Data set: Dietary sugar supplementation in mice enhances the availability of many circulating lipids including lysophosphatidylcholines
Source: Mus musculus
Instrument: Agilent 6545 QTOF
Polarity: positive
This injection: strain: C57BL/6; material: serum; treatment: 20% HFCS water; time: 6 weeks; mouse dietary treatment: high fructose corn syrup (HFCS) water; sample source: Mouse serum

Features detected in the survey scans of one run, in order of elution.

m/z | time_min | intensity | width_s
1048.9 | 23.90 | 3.6e2 | 8
528.4 | 23.91 | 5.5e2 | 33
716.4 | 23.91 | 4.1e2 | 26
1022.9 | 23.91 | 2.0e3 | 10
1036.9 | 23.91 | 8.7e2 | 9
982.9 | 23.91 | 8.1e2 | 6
478.4 | 23.91 | 4.0e2 | 7
1425.4 | 23.92 | 9.9e2 | 5
709.5 | 23.92 | 9.4e2 | 3
1364.1 | 23.92 | 8.7e2 | 3
1424.4 | 23.92 | 6.7e2 | 5
235.2 | 23.92 | 4.4e2 | 2
515.4 | 23.92 | 4.3e2 | 10
440.4 | 23.92 | 4.1e2 | 21
1039.9 | 23.93 | 5.4e2 | 3
245.2 | 23.93 | 4.3e2 | 3
303.2 | 23.94 | 1.4e3 | 3
193.2 | 23.94 | 9.4e2 | 3
207.2 | 23.94 | 7.5e2 | 3
244.2 | 23.94 | 6.6e2 | 3
258.2 | 23.94 | 5.7e2 | 2
313.3 | 23.94 | 5.6e2 | 4
923.9 | 23.95 | 1.5e3 | 2
285.3 | 23.95 | 4.4e2 | 3
855.7 | 23.96 | 1.6e3 | 3
897.7 | 23.96 | 8.9e2 | 5
908.9 | 23.97 | 1.1e3 | 6
964.9 | 23.98 | 1.1e3 | 3
907.8 | 24.00 | 1.3e3 | 6
551.5 | 24.00 | 1.1e3 | 6
892.6 | 24.00 | 3.7e2 | 13
859.8 | 24.01 | 7.5e2 | 6
943.8 | 24.02 | 1.4e3 | 6
1499.4 | 24.04 | 1.4e3 | 4
151.1 | 24.05 | 1.1e3 | 7
1498.4 | 24.05 | 8.9e2 | 4
1065.9 | 24.05 | 5.5e2 | 5
191.2 | 24.05 | 4.4e2 | 5
260.2 | 24.05 | 4.2e2 | 5
229.2 | 24.05 | 1.9e3 | 6
